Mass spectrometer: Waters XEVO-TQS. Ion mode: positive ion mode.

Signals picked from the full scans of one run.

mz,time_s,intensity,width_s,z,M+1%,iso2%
459.135,117,1.1e8,13,-,-,-
459.519,117,1.1e8,13,-,-,-
458.879,117,1.1e8,13,-,-,-
458.943,117,1.1e8,13,-,-,-
459.071,117,1.1e8,13,-,-,-
457.791,117,1.0e8,13,-,-,-
459.583,117,1.0e8,13,-,-,-
459.647,117,9.7e7,13,-,-,-
459.711,117,7.3e7,13,-,-,-
459.775,117,5.3e7,13,-,-,-
402.227,117,3.8e7,13,-,-,-
402.099,117,3.4e7,13,-,-,-
402.291,117,3.4e7,16,-,-,-
459.839,117,3.4e7,13,-,-,-
402.419,117,3.3e7,19,-,-,-
457.727,117,3.1e7,13,-,-,-
402.548,117,3.1e7,9,-,-,-
402.355,117,3.1e7,13,-,-,-
402.035,117,3.1e7,28,-,-,-
402.163,117,3.1e7,47,-,-,-
402.483,117,3.1e7,19,-,-,-
459.903,117,3.0e7,13,-,-,-
401.971,117,3.0e7,13,-,-,-
401.907,117,2.7e7,35,-,-,-
460.352,117,2.4e7,16,-,-,-
402.611,117,2.4e7,9,-,-,-
459.967,117,2.2e7,13,-,-,-
460.480,117,2.2e7,16,-,-,-
460.095,117,2.1e7,16,-,-,-
460.223,117,2.0e7,13,-,-,-
528.268,117,2.0e7,16,-,-,-
528.332,117,1.9e7,13,-,-,-
528.588,117,1.8e7,16,-,-,-
474.370,117,1.8e7,206,-,-,-
528.204,117,1.7e7,19,-,-,-
528.140,117,1.7e7,13,-,-,-
487.941,117,1.7e7,16,-,-,-
474.242,117,1.6e7,209,-,-,-
488.133,117,1.6e7,28,-,-,-
570.451,117,1.5e7,44,-,-,-
474.178,117,1.5e7,130,-,-,-
474.050,117,1.4e7,70,-,-,-
570.323,117,1.4e7,44,-,-,-
474.306,117,1.4e7,225,-,-,-
474.434,117,1.3e7,177,-,-,-
401.779,117,1.3e7,212,-,-,-
528.716,117,1.3e7,16,-,-,-
430.201,117,1.2e7,32,-,-,-
473.986,117,1.2e7,22,-,-,-
570.003,117,1.2e7,16,-,-,-
474.498,117,1.1e7,111,-,-,-
474.114,117,1.1e7,127,-,-,-
430.073,117,8.4e6,28,-,-,-
333.795,120,1.3e8,60,-,-,-
334.243,120,1.3e8,54,-,-,-
334.051,120,1.3e8,44,-,-,-
334.115,120,1.3e8,57,-,-,-
334.179,120,1.2e8,57,-,-,-
333.859,120,1.2e8,63,-,-,-
334.371,120,1.2e8,63,-,-,-
334.307,120,1.2e8,66,-,-,-
334.435,120,1.2e8,32,-,-,-
333.923,120,1.2e8,66,-,-,-
333.987,120,1.1e8,57,-,-,-
334.499,120,1.1e8,28,-,-,-
334.564,120,9.0e7,44,-,-,-
361.770,120,8.6e7,16,-,-,-
334.628,120,6.9e7,32,-,-,-
361.834,120,6.4e7,47,-,-,-
359.658,120,6.3e7,51,-,-,-
362.346,120,6.2e7,13,-,-,-
362.282,120,6.2e7,22,-,-,-
362.090,120,6.1e7,16,-,-,-
362.218,120,6.0e7,22,-,-,-
361.962,120,5.8e7,19,-,-,-
362.474,120,5.7e7,19,-,-,-
361.898,120,5.7e7,28,-,-,-
362.154,120,5.6e7,22,-,-,-
362.410,120,5.5e7,28,-,-,-
362.026,120,5.2e7,51,-,-,-
362.538,120,5.0e7,22,-,-,-
362.602,120,4.3e7,22,-,-,-
334.692,120,4.0e7,54,-,-,-
240.266,120,3.9e7,19,-,-,-
240.010,120,3.6e7,13,-,-,-
240.074,120,3.5e7,32,-,-,-
240.202,120,3.4e7,63,-,-,-
240.138,120,3.4e7,41,-,-,-
240.330,120,3.2e7,47,-,-,-
240.458,120,3.1e7,41,-,-,-
362.666,120,3.1e7,9,-,-,-
240.394,120,3.0e7,60,-,-,-
239.946,120,2.9e7,38,-,-,-
240.522,120,2.6e7,16,-,-,-
239.882,120,2.4e7,76,-,-,-
239.818,120,2.3e7,25,-,-,-
362.730,120,1.7e7,16,-,-,-
333.731,123,1.3e8,152,-,-,-
304.540,123,1.3e8,149,-,-,-
304.476,123,1.3e8,209,-,-,-
304.412,123,1.3e8,228,-,-,-
304.348,123,1.3e8,272,-,-,-
304.220,123,1.3e8,272,-,-,-
304.156,123,1.3e8,253,-,-,-
304.092,123,1.3e8,272,-,-,-
304.028,123,1.3e8,225,-,-,-
303.900,123,1.3e8,196,-,-,-
303.772,123,1.3e8,82,-,-,-
304.604,123,1.2e8,111,-,-,-
304.668,123,8.2e7,57,-,-,-
303.708,123,6.6e7,57,-,-,-
305.116,123,6.5e7,57,-,-,-
305.436,123,6.5e7,57,-,-,-
305.244,123,6.4e7,108,-,-,-
305.372,123,6.4e7,60,-,-,-
305.308,123,6.3e7,111,-,-,-
304.732,123,6.0e7,47,-,-,-
305.180,123,6.0e7,108,-,-,-
305.052,123,5.9e7,95,-,-,-
304.924,123,5.9e7,60,-,-,-
304.860,123,5.7e7,60,-,-,-
304.796,123,5.6e7,51,-,-,-
305.500,123,5.6e7,54,-,-,-
304.988,123,5.6e7,89,-,-,-
305.564,123,4.6e7,38,-,-,-
305.628,123,2.9e7,22,-,-,-
346.086,123,8.6e6,16,-,-,-
606.360,123,8.4e6,47,-,-,-
303.644,127,1.4e7,19,-,-,-
518.154,127,8.6e6,104,-,-,-
518.474,130,9.7e6,139,-,-,-
474.562,136,9.0e6,35,-,-,-
584.469,139,1.2e7,402,-,-,-
584.021,139,8.1e6,120,-,-,-
562.065,142,8.3e6,70,-,-,-
518.090,142,7.8e6,85,-,-,-
711.206,158,8.7e6,63,-,-,-
628.187,158,8.5e6,73,-,-,-
496.198,158,8.1e6,98,-,-,-
606.232,158,8.0e6,108,-,-,-
561.937,158,7.7e6,92,-,-,-
303.644,161,1.2e7,168,-,-,-
496.326,161,7.9e6,142,-,-,-
562.129,161,7.6e6,66,-,-,-
268.178,165,8.3e6,32,-,-,-
628.571,165,7.6e6,54,-,-,-
268.114,165,7.6e6,25,-,-,-
562.449,168,9.9e6,275,-,-,-
562.257,168,9.6e6,168,-,-,-
268.370,168,8.0e6,22,-,-,-
539.790,168,7.7e6,25,-,-,-
539.918,171,9.3e6,35,-,-,-
584.149,171,9.3e6,452,-,-,-
562.578,171,8.4e6,117,-,-,-
540.878,171,7.8e6,73,-,-,-
331.619,174,3.3e7,111,-,-,-
539.982,174,9.6e6,136,-,-,-
606.424,174,8.8e6,133,-,-,-
460.415,174,7.6e6,63,-,-,-
139.689,174,7.6e6,28,-,-,-
540.110,177,9.1e6,240,-,-,-
518.410,177,8.7e6,149,-,-,-
584.661,180,9.8e6,92,-,-,-
562.193,180,9.0e6,161,-,-,-
487.877,184,1.2e7,133,-,-,-
518.538,184,7.7e6,117,-,-,-
540.750,187,8.3e6,66,-,-,-
628.379,187,8.0e6,82,-,-,-
496.262,190,8.8e6,139,-,-,-
165.170,190,8.0e6,41,-,-,-
518.218,193,1.2e7,95,-,-,-
540.558,193,9.3e6,123,-,-,-
584.725,196,9.6e6,120,-,-,-
540.942,196,8.7e6,41,-,-,-
562.129,196,8.5e6,82,-,-,-
798.447,196,7.7e6,95,-,-,-
798.511,196,7.7e6,54,-,-,-
584.789,196,7.6e6,51,-,-,-
606.488,199,8.1e6,70,-,-,-
606.168,206,7.6e6,76,-,-,-
606.296,209,1.0e7,120,-,-,-
606.360,209,8.3e6,92,-,-,-
797.871,209,7.9e6,32,-,-,-
118.241,215,9.9e6,136,-,-,-
562.513,215,8.7e6,136,-,-,-
540.622,221,8.5e6,25,-,-,-
752.298,231,9.0e6,60,-,-,-
117.921,231,8.5e6,76,-,-,-
578.644,234,9.6e6,92,-,-,-
117.985,234,9.6e6,101,-,-,-
513.737,234,8.2e6,66,-,-,-
518.090,234,8.0e6,22,-,-,-
118.177,237,1.2e7,111,-,-,-
118.113,237,1.0e7,114,-,-,-
118.305,237,9.0e6,108,-,-,-
117.793,237,8.3e6,38,-,-,-
117.857,237,8.1e6,101,-,-,-
118.049,240,9.7e6,111,-,-,-
584.085,240,7.6e6,22,-,-,-
344.934,247,1.6e7,19,-,-,-
345.126,247,1.4e7,19,-,-,-
344.742,247,1.4e7,25,-,-,-
345.062,247,1.4e7,32,-,-,-
344.678,247,1.3e7,16,-,-,-
345.190,247,1.3e7,22,-,-,-
344.870,247,1.2e7,32,-,-,-
345.382,247,9.5e6,13,-,-,-
344.614,247,9.4e6,16,-,-,-
346.214,247,9.2e6,25,-,-,-
346.150,247,8.4e6,28,-,-,-
344.550,247,8.0e6,22,-,-,-
344.998,250,1.6e7,28,-,-,-
344.806,250,1.3e7,28,-,-,-
345.254,250,1.2e7,28,-,-,-
584.533,250,9.5e6,253,-,-,-
345.318,253,1.0e7,25,-,-,-
711.270,253,8.3e6,145,-,-,-
798.255,256,9.4e6,114,-,-,-
430.265,256,8.9e6,44,-,-,-
534.605,256,8.7e6,183,-,-,-
798.063,256,8.6e6,38,-,-,-
518.218,256,8.4e6,41,-,-,-
711.334,256,7.7e6,44,-,-,-
345.958,259,8.4e6,28,-,-,-
516.490,259,8.0e6,25,-,-,-
516.298,259,7.8e6,63,-,-,-
346.086,266,8.7e6,28,-,-,-
730.792,266,7.9e6,28,-,-,-
714.982,266,7.6e6,28,-,-,-
516.554,269,8.4e6,47,-,-,-
164.914,272,1.6e7,63,-,-,-
730.984,272,8.8e6,32,-,-,-
164.273,272,7.8e6,22,-,-,-
165.298,275,1.2e7,47,-,-,-
165.362,275,9.3e6,25,-,-,-
730.920,275,8.3e6,25,-,-,-
164.081,275,7.8e6,22,-,-,-
140.009,278,2.0e7,51,-,-,-
165.106,278,1.8e7,41,-,-,-
165.234,278,1.6e7,47,-,-,-
123.619,278,9.9e6,70,-,-,-
666.656,278,8.8e6,79,-,-,-
141.994,278,7.8e6,19,-,-,-
124.003,282,2.1e7,54,-,-,-
140.137,282,2.0e7,44,-,-,-
139.881,282,1.7e7,63,-,-,-
139.753,282,1.7e7,44,-,-,-
139.689,282,1.6e7,60,-,-,-
165.042,282,1.5e7,63,-,-,-
164.850,282,1.4e7,57,-,-,-
164.786,282,1.4e7,66,-,-,-
165.170,282,1.4e7,70,-,-,-
139.625,282,1.3e7,54,-,-,-
140.329,282,1.0e7,35,-,-,-
374.893,282,7.6e6,32,-,-,-
139.945,285,2.0e7,54,-,-,-
139.817,285,1.9e7,54,-,-,-
140.073,285,1.7e7,54,-,-,-
140.201,285,1.6e7,44,-,-,-
140.265,285,1.5e7,41,-,-,-
138.985,288,1.3e8,13,-,-,-
139.113,288,1.3e8,16,-,-,-
138.792,288,1.3e8,16,-,-,-
139.049,288,1.3e8,13,-,-,-
139.177,288,1.3e8,16,-,-,-
138.857,288,1.2e8,13,-,-,-
121.122,288,2.6e7,13,-,-,-
121.058,288,2.4e7,9,-,-,-
121.186,288,2.3e7,9,-,-,-
120.994,288,2.2e7,19,-,-,-
120.866,288,2.0e7,32,-,-,-
149.676,288,1.8e7,70,-,-,-
120.930,288,1.5e7,16,-,-,-
359.274,288,1.2e7,60,-,-,-
362.730,288,7.8e6,123,-,-,-
150.445,291,1.4e7,66,-,-,-
359.210,291,1.1e7,54,-,-,-
578.644,291,9.6e6,54,-,-,-
564.370,291,9.4e6,35,-,-,-
358.121,291,9.3e6,25,-,-,-
711.270,291,9.1e6,28,-,-,-
387.888,291,8.8e6,66,-,-,-
430.073,291,8.5e6,54,-,-,-
446.525,291,8.3e6,38,-,-,-
149.996,294,3.0e7,70,-,-,-
150.189,294,2.9e7,70,-,-,-
149.740,294,2.6e7,70,-,-,-
540.430,294,1.1e7,263,-,-,-
358.825,294,1.1e7,47,-,-,-
606.424,294,1.1e7,146,-,-,-
358.697,294,1.0e7,47,-,-,-
684.066,294,9.7e6,25,-,-,-
606.296,294,9.4e6,35,-,-,-
496.390,294,9.0e6,127,-,-,-
684.258,294,9.0e6,25,-,-,-
358.633,294,9.0e6,41,-,-,-
709.477,294,8.9e6,35,-,-,-
684.195,294,8.9e6,22,-,-,-
562.129,294,8.8e6,95,-,-,-
518.218,294,8.7e6,51,-,-,-
621.658,294,8.5e6,19,-,-,-
430.329,294,8.4e6,38,-,-,-
797.871,294,8.4e6,32,-,-,-
562.578,294,8.4e6,41,-,-,-
518.538,294,8.3e6,51,-,-,-
516.042,294,8.1e6,35,-,-,-
683.682,294,8.0e6,22,-,-,-
150.125,297,3.2e7,70,-,-,-
149.868,297,2.9e7,66,-,-,-
150.060,297,2.9e7,70,-,-,-
149.932,297,2.8e7,70,-,-,-
150.317,297,2.8e7,70,-,-,-
584.405,297,1.3e7,237,-,-,-
358.953,297,1.2e7,44,-,-,-
359.146,297,1.1e7,41,-,-,-
359.018,297,1.1e7,47,-,-,-
584.213,297,1.1e7,320,-,-,-
430.201,297,1.1e7,152,-,-,-
358.890,297,1.0e7,57,-,-,-
798.319,297,1.0e7,616,-,-,-
562.193,297,9.9e6,28,-,-,-
496.198,297,9.7e6,28,-,-,-
711.206,297,9.3e6,512,-,-,-
798.447,297,8.9e6,127,-,-,-
496.326,297,8.9e6,47,-,-,-
683.746,297,8.8e6,22,-,-,-
540.046,297,8.7e6,85,-,-,-
606.232,297,8.7e6,35,-,-,-
358.505,297,8.5e6,28,-,-,-
430.137,297,8.4e6,76,-,-,-
358.057,297,8.2e6,25,-,-,-
606.168,297,8.0e6,51,-,-,-
583.893,297,7.8e6,25,-,-,-
429.881,297,7.6e6,41,-,-,-
429.945,297,7.6e6,51,-,-,-
149.804,301,2.7e7,70,-,-,-
446.461,301,1.2e7,240,-,-,-
518.346,301,1.1e7,244,-,-,-
606.360,301,1.1e7,51,-,-,-
489.669,301,1.1e7,547,-,-,-
359.082,301,1.1e7,47,-,-,-
490.565,301,1.0e7,493,-,-,-
402.676,301,9.5e6,32,-,-,-
430.265,301,9.3e6,38,-,-,-
359.338,301,9.1e6,41,-,-,-
562.513,301,8.9e6,41,-,-,-
474.114,301,8.9e6,63,-,-,-
401.715,301,8.8e6,63,-,-,-
540.558,301,8.7e6,133,-,-,-
584.021,301,8.3e6,66,-,-,-
606.488,301,8.2e6,104,-,-,-
473.986,301,7.9e6,28,-,-,-
150.253,304,2.8e7,70,-,-,-
149.612,304,1.2e7,66,-,-,-
562.001,304,1.1e7,32,-,-,-
684.130,304,9.7e6,25,-,-,-
562.065,304,9.4e6,19,-,-,-
474.178,304,9.4e6,60,-,-,-
628.251,304,9.2e6,57,-,-,-
684.002,304,9.1e6,38,-,-,-
518.154,304,8.8e6,95,-,-,-
518.410,304,8.8e6,249,-,-,-
445.693,304,8.5e6,51,-,-,-
474.562,304,8.1e6,54,-,-,-
473.922,304,7.6e6,38,-,-,-
562.386,307,1.1e7,79,-,-,-
562.321,307,1.0e7,278,-,-,-
584.597,307,1.0e7,269,-,-,-
517.962,307,8.7e6,22,-,-,-
496.454,307,8.1e6,54,-,-,-
540.494,310,1.1e7,452,-,-,-
584.085,310,9.0e6,54,-,-,-
474.498,310,8.6e6,89,-,-,-
606.296,313,8.3e6,38,-,-,-
516.426,316,8.3e6,19,-,-,-
516.490,316,7.6e6,19,-,-,-
123.875,332,1.7e7,82,-,-,-
165.106,332,1.5e7,66,-,-,-
123.811,332,1.5e7,85,-,-,-
123.747,332,1.4e7,66,-,-,-
139.753,332,1.2e7,199,-,-,-
124.003,335,1.8e7,60,-,-,-
165.042,335,1.6e7,76,-,-,-
165.170,335,1.5e7,66,-,-,-
164.914,335,1.4e7,85,-,-,-
164.722,335,1.4e7,76,-,-,-
123.683,335,1.3e7,57,-,-,-
164.593,335,9.4e6,54,-,-,-
124.131,339,1.9e7,66,-,-,-
124.195,339,1.7e7,63,-,-,-
164.850,339,1.6e7,60,-,-,-
164.786,339,1.3e7,66,-,-,-
140.073,339,1.2e7,199,-,-,-
165.298,339,1.2e7,70,-,-,-
124.323,339,1.2e7,76,-,-,-
164.658,339,1.0e7,66,-,-,-
124.067,342,1.9e7,66,-,-,-
123.939,342,1.7e7,63,-,-,-
164.978,342,1.6e7,70,-,-,-
139.881,342,1.5e7,187,-,-,-
